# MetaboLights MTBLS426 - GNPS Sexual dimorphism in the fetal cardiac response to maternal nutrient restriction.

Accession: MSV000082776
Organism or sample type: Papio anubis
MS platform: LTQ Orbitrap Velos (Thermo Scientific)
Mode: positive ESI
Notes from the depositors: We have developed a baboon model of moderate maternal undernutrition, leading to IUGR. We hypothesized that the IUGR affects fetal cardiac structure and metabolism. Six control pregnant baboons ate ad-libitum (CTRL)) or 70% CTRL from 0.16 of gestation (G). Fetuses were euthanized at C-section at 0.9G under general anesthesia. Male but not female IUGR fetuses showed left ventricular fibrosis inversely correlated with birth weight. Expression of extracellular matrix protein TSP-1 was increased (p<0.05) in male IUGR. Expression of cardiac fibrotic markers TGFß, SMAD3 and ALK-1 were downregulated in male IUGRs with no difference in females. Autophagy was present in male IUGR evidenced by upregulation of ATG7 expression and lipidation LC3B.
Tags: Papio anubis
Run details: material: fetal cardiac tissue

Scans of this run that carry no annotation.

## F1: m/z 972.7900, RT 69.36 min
311.3535 3
312.2804 3
313.3104 4
314.3901 3
339.3412 12
340.3608 8
341.3668 4
599.6671 14
623.6691 6
624.6791 10
625.6859 34
626.6707 61
627.6612 66
628.6879 5
629.7269 4
649.6806 20
650.6903 34
651.6746 43
653.7248 3
672.6845 7
673.6667 11
675.6788 16
698.7359 6
699.7471 8
937.9333 8
955.0053 3
955.9365 100
956.6505 3

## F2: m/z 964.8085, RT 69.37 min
503.2003 14
575.7552 18
576.7105 15
617.7012 13
625.3356 8
627.6452 30
636.8149 16
651.6027 39
653.7289 26
655.5278 22
656.5768 19
663.6707 12
691.8150 14
777.6719 9
782.1284 8
782.7349 11
903.1638 10
905.0176 43
906.8867 10
919.0474 10
920.9508 15
926.9129 44
927.8299 14
928.9062 57
929.8531 65
932.8093 13
946.8826 100
947.9050 69

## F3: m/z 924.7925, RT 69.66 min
313.2877 4
314.2665 3
315.3413 2
339.4028 2
574.6976 4
575.6965 12
576.6599 24
577.6422 21
578.6407 4
579.7476 3
600.5882 3
601.6986 10
602.6881 20
603.6909 15
623.6891 4
624.6736 11
625.6696 15
626.6948 16
627.6859 12
649.6488 5
650.6767 15
651.6546 16
652.6691 8
653.6858 8
888.9325 2
889.9475 6
906.9346 35
907.9281 100

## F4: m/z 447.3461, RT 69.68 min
83.0709 2
85.0614 22
99.0390 22
141.0697 82
148.9491 9
167.0586 1
289.1149 100
306.3592 1
307.2096 41
429.4636 4
431.2024 2

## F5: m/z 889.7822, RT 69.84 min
521.6776 12
532.6003 19
549.6852 42
573.5823 36
575.5775 47
577.6473 18
578.6833 34
585.5935 14
587.5469 14
590.6520 43
591.5770 20
593.5980 14
601.6726 28
602.6524 15
604.6425 19
607.6700 14
611.7497 17
621.7386 21
633.5887 19
634.6804 12
647.7959 22
758.7372 19
829.8751 93
830.7227 20
855.1218 16
871.0045 17
872.0773 27
872.9316 100

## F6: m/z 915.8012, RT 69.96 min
289.3309 5
558.6578 4
563.5828 7
573.6343 4
575.6496 21
585.6694 8
586.8319 5
589.8659 3
597.8252 5
599.6890 16
601.6541 10
611.6327 5
616.6532 6
622.7375 3
632.6266 3
633.7029 10
634.7874 3
635.6072 4
647.7534 16
658.7120 4
659.7291 12
673.7610 8
784.7767 6
855.8382 100
856.5358 11
897.2505 8
897.8730 32
898.9972 33

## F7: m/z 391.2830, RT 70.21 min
71.0701 9
113.0757 24
148.9752 100
167.0066 20
261.0737 14
277.7130 2
279.1745 80
373.4337 5

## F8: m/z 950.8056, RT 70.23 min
293.2991 3
294.2970 2
311.3504 4
312.3180 4
313.3287 2
340.3943 2
601.7169 4
602.7653 6
603.7665 49
604.7383 100
605.7089 47
627.7241 2
628.8217 2
629.7387 2
647.7086 2
648.7448 4
649.7328 9
650.6915 19
651.7009 13
652.7875 3
653.7772 4
676.7128 2
677.7864 1
915.0046 3
916.0263 3
932.4268 1
933.0425 26
933.9849 36

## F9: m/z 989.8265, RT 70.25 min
438.2394 16
601.7134 9
639.6593 16
641.9224 16
642.8002 12
643.8156 18
644.9741 11
649.7841 9
651.8958 10
668.5571 15
680.0639 15
683.6956 28
685.6090 13
691.0973 9
705.5919 22
707.6830 42
708.5548 9
709.6539 39
711.6472 31
733.6373 79
735.6649 21
788.8146 11
929.8565 29
930.9636 10
954.3929 18
955.0449 10
972.0532 54
973.0560 100

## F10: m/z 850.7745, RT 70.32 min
549.6591 29
550.6368 89
551.6096 89
552.5904 4
553.6204 2
575.6359 19
576.6494 67
577.6390 100
578.6359 63
579.6293 68
603.6422 4
604.6675 14
605.6488 17
815.9862 2
833.0300 4
833.8782 33
834.4915 1

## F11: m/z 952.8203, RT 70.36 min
575.6627 3
576.6331 4
577.6743 3
601.6972 10
602.6725 24
603.6591 20
604.7076 13
605.7122 13
606.7155 8
607.6908 3
625.7710 2
628.7192 3
629.6605 3
630.7076 2
649.7113 2
651.6934 11
652.7132 30
653.7085 25
654.7259 16
655.7083 10
669.6582 3
673.6915 2
678.6849 4
679.6771 2
916.9888 4
918.0524 6
934.9796 62
935.9819 100

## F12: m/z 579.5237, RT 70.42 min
121.1052 6
123.0960 9
135.0947 14
136.0977 6
137.0862 10
138.1143 3
149.1022 9
150.0875 5
151.1046 10
152.1075 5
163.1269 5
165.1526 9
166.1561 4
221.2527 7
222.2485 5
237.2532 5
239.2713 49
240.2551 40
247.2772 22
248.2832 22
265.3240 94
266.2821 100
267.2511 12
313.3323 12
314.3452 14
321.3587 12
322.3630 18
522.5597 4

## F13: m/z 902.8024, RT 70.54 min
576.7589 2
577.7496 2
578.7574 3
579.7542 2
580.7444 1
601.8313 43
602.7759 100
603.7141 60
604.7029 38
605.6913 17
628.7441 1
629.7823 1
630.7532 2
631.7741 1
867.0143 5
868.0031 5
885.0217 44
885.9507 39
886.6100 1

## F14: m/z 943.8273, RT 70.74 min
577.8414 10
578.7367 6
579.6785 8
599.7748 14
601.5662 62
603.7501 23
611.7008 8
613.7886 6
615.6923 8
625.7474 6
627.7454 7
651.7899 6
659.6195 7
660.5677 5
661.7700 7
662.9230 6
663.7228 10
671.6317 7
672.6543 24
673.7899 12
674.8085 12
676.7910 8
687.6028 6
748.8402 5
883.9642 100
925.1006 9
925.9793 32
927.0455 25

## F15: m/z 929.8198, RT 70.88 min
351.2833 9
578.6177 12
579.6209 20
580.6310 7
601.6306 36
602.6228 7
603.6314 8
604.6539 16
605.6365 17
606.7196 9
626.6500 6
627.6414 9
628.6416 22
629.6547 28
630.6658 19
631.6650 8
632.6613 5
645.5831 51
646.6890 6
654.6423 8
655.6601 14
656.7364 7
673.6299 45
674.6422 7
893.9372 5
894.8852 10
911.8979 66
912.9104 100

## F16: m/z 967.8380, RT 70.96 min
563.6097 12
575.7341 15
577.6837 8
579.6539 27
589.6323 17
591.8183 10
603.6722 19
604.7750 11
605.7094 24
606.7639 45
619.7272 9
621.8461 8
637.6150 8
645.7212 9
646.8251 20
651.7773 13
652.7673 15
666.6364 13
667.7313 14
668.7633 13
669.7615 10
694.7292 11
907.8051 15
909.9523 12
932.1584 9
949.0475 27
949.9696 100
951.0677 64

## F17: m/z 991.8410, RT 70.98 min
441.2783 25
576.8126 7
603.6866 5
615.6854 12
618.6397 18
619.7300 5
625.6655 7
641.6896 5
642.7314 14
643.6888 6
644.8096 8
677.6144 5
678.6868 12
685.5818 15
691.6538 7
692.8230 16
705.7296 5
706.8199 6
707.6565 9
709.4074 16
711.6655 9
735.5601 54
887.2330 5
931.8853 6
932.7950 9
957.1691 8
974.2289 24
974.9241 100

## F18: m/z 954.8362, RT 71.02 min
339.3346 2
577.6694 7
578.6641 13
579.6586 5
602.6899 2
603.6882 14
604.6912 31
605.6741 13
606.6906 6
607.6882 8
608.6880 6
627.6857 3
651.7485 4
652.7117 7
653.7480 21
654.7064 42
655.6843 20
656.6915 6
657.6912 2
671.6230 3
673.6497 2
679.6688 4
680.7255 13
681.7073 6
918.9326 6
919.9353 5
936.9861 100
937.9346 76

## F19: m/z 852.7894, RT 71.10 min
549.6384 2
550.6887 5
551.6782 22
552.6481 54
553.6398 54
577.7324 26
578.6909 93
579.6532 100
580.6530 3
581.7541 2
606.7037 2
607.7589 2
835.0580 2
835.9355 11

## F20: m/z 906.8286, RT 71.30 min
577.8074 2
579.7496 5
580.7181 5
581.7117 2
599.7422 2
601.6857 10
602.7318 11
603.6778 30
604.7017 58
605.7236 91
606.7280 100
607.7149 71
608.7100 21
609.8217 12
621.6576 9
622.7477 7
623.6524 11
624.6349 3
625.6772 26
627.7377 6
631.7902 6
632.7377 5
633.7894 6
649.6755 7
650.7673 5
872.0396 6
889.0601 9
890.0085 53

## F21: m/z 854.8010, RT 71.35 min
95.0854 3
96.0882 2
109.1009 3
110.0547 1
123.0005 1
156.0368 2
173.2206 1
184.0730 100
185.0755 4
468.0074 1
552.5040 4
553.5070 7
554.5144 8
555.5178 4
578.5203 3
579.5264 11
580.5272 18
581.5330 10
583.5384 2
605.1725 1
730.2465 2

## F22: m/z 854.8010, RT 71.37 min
184.0695 5
550.7260 4
551.6418 16
552.6223 41
553.6609 61
554.6614 61
555.6666 35
571.7841 4
572.8575 1
573.6855 11
577.6880 10
578.6796 25
579.6876 79
580.6968 100
581.6867 75
582.6897 18
583.7241 13
597.7000 2
598.6610 4
599.6973 29
600.7205 2
601.7134 2
607.7831 2
608.8955 3
609.8183 3
794.6135 2
836.9629 8
837.9548 17

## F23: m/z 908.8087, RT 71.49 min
573.6899 1
579.7173 2
597.7495 1
599.7120 4
600.7132 2
601.6927 24
602.6866 9
603.6921 8
604.7260 5
605.7805 7
606.7350 3
623.6821 100
624.6863 39
625.7012 83
626.6863 35
627.6893 55
628.7023 21
629.7477 3
630.7184 2
651.6758 24
652.6756 11

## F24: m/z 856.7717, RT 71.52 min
184.0623 1
240.2742 10
313.3096 3
478.3994 2
502.3711 1
543.7397 1
544.7874 1
552.6657 3
571.5733 5
572.5198 2
573.5483 7
574.6657 12
575.7546 2
577.6912 1
578.6538 5
581.5761 1
599.5959 100
600.5909 32
601.6689 5
602.6559 3
796.6241 3
797.6661 2
838.1672 1
839.0789 6
839.9242 4

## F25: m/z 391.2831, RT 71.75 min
71.1044 10
113.0594 24
148.9910 100
166.9748 23
195.1778 1
259.7981 1
261.1690 12
279.1689 92
373.3767 3

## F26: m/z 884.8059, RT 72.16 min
240.2714 7
241.2860 3
269.3390 4
341.3925 2
504.4901 1
545.7227 1
563.7518 1
564.6983 2
578.7530 2
579.7192 1
599.6966 38
600.6653 70
601.6387 18
602.7762 12
603.6613 9
605.7779 2
606.7796 2
627.7126 43
628.7038 100
629.6811 9
825.7428 2
867.8955 9
869.0028 11

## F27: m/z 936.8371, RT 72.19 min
268.2608 2
311.2553 2
591.6617 35
601.6092 5
602.6108 3
607.7764 3
608.6503 1
623.6234 6
624.5858 2
625.6182 6
626.6666 2
627.6373 6
628.6506 2
629.6194 29
630.6413 14
631.7303 3
637.6264 6
649.7370 2
651.6304 100
652.6257 45
653.6453 16
654.6636 5
655.6788 5
656.6690 2
679.6746 11
680.6555 3
919.1670 2
919.9423 16

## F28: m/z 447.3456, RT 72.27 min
83.0522 2
85.0425 24
99.0285 20
139.9099 1
141.0744 87
148.9565 12
167.0550 2
289.1418 100
307.1928 40
429.4235 4
431.0161 2

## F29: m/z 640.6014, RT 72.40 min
184.9364 7
201.1881 7
231.1984 7
283.3216 18
296.2793 17
300.9859 11
309.2973 9
322.2520 9
353.4260 10
354.3543 17
356.2660 10
369.4375 52
489.3701 8
502.5516 16
514.1069 8
555.5915 7
564.5244 18
571.6899 8
579.7184 12
580.6620 36
581.9509 28
582.5923 34
584.7682 7
595.6342 16
598.7877 13
604.6695 11
622.7690 100
623.7618 94

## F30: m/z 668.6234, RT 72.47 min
161.0085 1
311.3657 5
341.6962 2
369.4304 46
370.4154 100
371.4057 70
386.4471 1
395.4554 1
547.3234 1
592.6489 1
607.3499 1
610.7274 3
650.7784 14
651.7542 9
660.2067 1

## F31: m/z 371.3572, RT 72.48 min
135.1375 32
136.0462 28
147.0818 27
148.0819 35
149.1034 32
161.0603 34
162.1079 43
176.1308 31
190.1954 43
203.1143 27
204.1492 45
205.2089 30
216.1837 46
230.1981 37
233.2240 29
234.2236 50
235.2302 29
243.2568 33
244.2013 100
245.2966 56
248.2335 29
258.2360 48
259.2540 44
260.2621 57
261.2496 47
274.3412 39
288.3231 61
289.3270 50

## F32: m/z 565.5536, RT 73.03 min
113.0052 21
123.1337 11
125.0737 6
127.0324 20
137.1328 7
141.1329 13
151.0681 7
155.1643 24
169.0969 21
183.0771 38
193.2176 6
197.1198 24
211.2633 13
239.2166 25
253.2797 46
257.2492 15
263.3158 8
281.3051 30
291.2610 45
299.3143 12
307.3426 10
308.2713 15
309.3103 100
507.5071 11
529.7455 7
546.5905 12
547.5293 72
548.4866 26

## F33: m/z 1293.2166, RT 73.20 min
507.3831 13
788.5797 9
789.6229 15
791.2797 9
983.6194 15
1039.8860 22
1040.8320 9
1042.0693 46
1042.9767 17
1060.0590 9
1071.0613 9
1077.1405 11
1082.0231 23
1084.0227 8
1104.0679 13
1108.8616 9
1117.9688 12
1208.6606 9
1230.6392 15
1234.3270 11
1236.8048 10
1241.5481 9
1247.6455 15
1259.6685 14
1261.3643 12
1275.7194 32
1276.6018 100
1277.7007 17

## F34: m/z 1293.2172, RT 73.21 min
559.8973 24
578.7863 15
603.3544 24
690.7250 16
701.6950 15
757.6306 18
989.3251 25
1010.9025 26
1040.2107 18
1050.2189 13
1063.5646 16
1094.0095 16
1101.9315 33
1126.1890 13
1138.1461 13
1150.0684 21
1160.1946 21
1175.5630 28
1205.4475 20
1221.2865 25
1230.5056 27
1231.6818 14
1233.3668 17
1242.3849 20
1248.1342 13
1249.5310 14
1274.6660 100
1275.6169 85

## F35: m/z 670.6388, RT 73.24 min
261.0576 14
283.2368 11
303.3013 28
303.9136 11
369.3761 22
379.3427 17
383.4607 18
388.4567 10
411.4019 25
430.4156 13
453.4575 10
481.6590 12
491.2806 10
523.6247 25
551.7250 18
552.5195 10
555.5710 10
568.6393 15
576.8240 12
597.1389 11
608.8366 10
610.8524 11
612.4891 12
634.6494 14
635.6091 21
652.8004 100
653.7136 31
662.3715 33

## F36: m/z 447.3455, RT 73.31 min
83.0809 2
85.0357 27
99.0014 23
139.8305 1
141.0362 85
148.9208 11
167.0207 2
286.9557 1
289.1495 100
307.1679 42
429.4388 5
430.3776 1
431.2240 2

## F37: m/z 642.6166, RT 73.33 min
307.2580 4
313.3783 4
369.4540 15
374.2781 10
383.4201 5
397.3121 11
457.3464 6
495.5883 11
497.7921 7
503.7101 5
504.5050 7
513.4854 4
532.7175 4
537.6858 6
544.6333 6
555.9089 4
566.0455 11
568.9511 7
581.7193 5
582.7117 6
583.5823 8
584.4853 13
586.3146 5
600.7426 7
606.7629 7
615.0210 15
624.7690 100
625.7111 44

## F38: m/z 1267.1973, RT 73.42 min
544.9395 5
560.7778 7
632.5977 7
807.2067 9
865.9969 6
913.0362 4
949.6681 5
982.6954 5
1004.9456 8
1014.7698 6
1025.0587 6
1039.1721 5
1055.1829 5
1084.8939 7
1088.2645 5
1150.1270 5
1178.2797 8
1184.7251 8
1192.2090 8
1204.2145 4
1205.0392 8
1206.9799 14
1209.5771 10
1219.5846 10
1229.4252 5
1231.4673 17
1249.4146 100
1250.4880 15

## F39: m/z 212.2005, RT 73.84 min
72.0874 78
86.0559 75
99.0565 7
100.0777 6
110.1330 4
122.0300 7
123.0535 12
137.1551 6
141.0493 23
143.1851 9
147.1704 5
153.0546 9
155.1458 13
168.0988 8
169.0315 3
170.1167 21
177.1317 7
184.1086 20
194.1533 97
195.2314 100

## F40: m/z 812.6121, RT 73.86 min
184.0302 100
184.9759 8
186.1188 2
463.7238 1
509.3675 1
526.4682 1
528.5814 3
537.9227 2
538.8488 1
539.6818 3
551.7571 1
552.7178 2
566.6120 1
627.6224 4
628.8036 4
629.8345 4
671.7335 3
751.8593 3
752.7697 17
753.7048 19
754.7577 6
769.7518 3
770.7562 3
794.3435 7
795.1302 4
795.8152 3

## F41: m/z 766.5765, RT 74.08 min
184.0341 69
341.3674 2
480.5278 2
493.5913 1
521.6260 2
523.6911 1
526.4405 9
623.6715 1
625.6605 100
707.6915 11
723.6561 3
748.9050 2
749.7545 2

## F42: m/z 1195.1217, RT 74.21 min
371.3504 11
533.6214 6
563.4156 19
619.0739 9
675.5126 13
681.7559 10
728.8564 7
729.4707 21
731.4590 11
783.0208 6
785.3176 8
817.8734 10
841.1875 7
885.9387 14
893.6532 6
897.3696 6
917.0192 6
940.1158 6
985.9598 12
1022.1574 8
1028.0242 10
1095.0265 7
1098.2161 7
1123.4720 13
1159.3944 16
1160.5582 7
1177.2944 37
1178.2566 100

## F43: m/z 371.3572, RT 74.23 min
109.1464 22
135.0753 44
136.1107 63
147.1728 38
148.1326 57
149.1302 31
161.0590 31
162.2061 90
163.2146 38
175.2155 25
176.1613 34
202.2306 24
204.2414 36
205.1825 34
215.2341 25
216.2521 37
217.2116 30
218.2578 21
221.2084 24
230.2649 21
231.2271 23
235.2712 58
258.2621 48
259.2442 100
288.3571 27
289.3354 73
353.3990 64
355.1271 28

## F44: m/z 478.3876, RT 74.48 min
91.0650 84
93.8971 68
181.0003 72
185.9159 86
259.2601 75
302.1365 99
304.1434 97
324.3786 91
347.2003 84
421.8557 100
473.2900 83

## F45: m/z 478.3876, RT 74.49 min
149.1038 5
193.2349 5
208.2073 12
241.1998 7
265.9128 4
277.2310 5
293.3680 11
296.3277 11
341.6696 6
365.4246 6
391.3893 7
412.9300 6
415.4432 5
416.4484 7
417.3845 8
418.4945 17
419.5055 41
420.3471 12
421.4384 12
432.1783 10
446.5105 8
450.4730 13
459.7392 17
460.5222 100
461.4532 86
462.5556 14
469.5385 12
470.1776 5

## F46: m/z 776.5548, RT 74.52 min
184.0191 8
385.3276 39
387.3380 3
390.3476 6
392.3573 100
393.4105 1
416.3814 2
508.5463 2
635.6711 10
652.8113 4
718.8461 2
732.6630 2
733.7003 9
757.9244 1
758.7341 15
759.7862 1

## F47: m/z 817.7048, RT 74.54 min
183.9821 100
184.9541 24
186.0592 12
250.9355 1
550.6126 1
634.5847 2
676.6351 9
677.5153 1
694.4995 2
757.6920 7
758.6230 26
759.3412 1
760.4738 1
774.7020 9
795.7898 1
799.8073 37
800.8754 5

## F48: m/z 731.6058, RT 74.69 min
183.9690 100
184.8090 1
339.4041 2
340.4066 3
392.3105 9
393.3287 10
463.3337 2
590.6980 2
607.6712 1
633.7113 7
713.6680 24
714.4739 4

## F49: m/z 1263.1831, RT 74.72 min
325.3253 3
327.3711 2
353.4335 3
394.9563 2
441.4614 3
462.5483 3
477.6922 5
545.9213 2
546.7365 3
551.5624 3
552.9206 3
598.6841 2
619.8066 3
627.8624 3
756.0824 3
804.0423 3
824.9729 6
932.9868 3
955.2469 5
973.1853 3
986.9936 3
1023.2877 3
1035.0961 2
1059.3417 2
1091.3107 5
1165.1432 8
1246.4625 15
1247.3658 100

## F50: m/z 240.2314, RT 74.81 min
81.0416 7
86.0974 86
100.1068 46
112.0125 4
135.0703 4
136.0962 14
141.1748 17
142.0181 3
143.1738 11
168.1311 6
170.2130 22
181.0697 55
181.9435 50
182.9846 15
194.2345 15
197.9073 16
204.1321 4
207.2460 9
208.1054 14
212.1957 6
222.2278 100
223.1942 31
224.0139 4

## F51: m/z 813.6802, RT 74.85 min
184.0334 100
185.1297 3
463.3670 1
528.4435 2
628.7961 1
672.7861 2
673.6740 6
752.9465 1
753.7416 4
754.7088 6
755.8148 3
771.6959 7
795.0045 2
795.8876 22
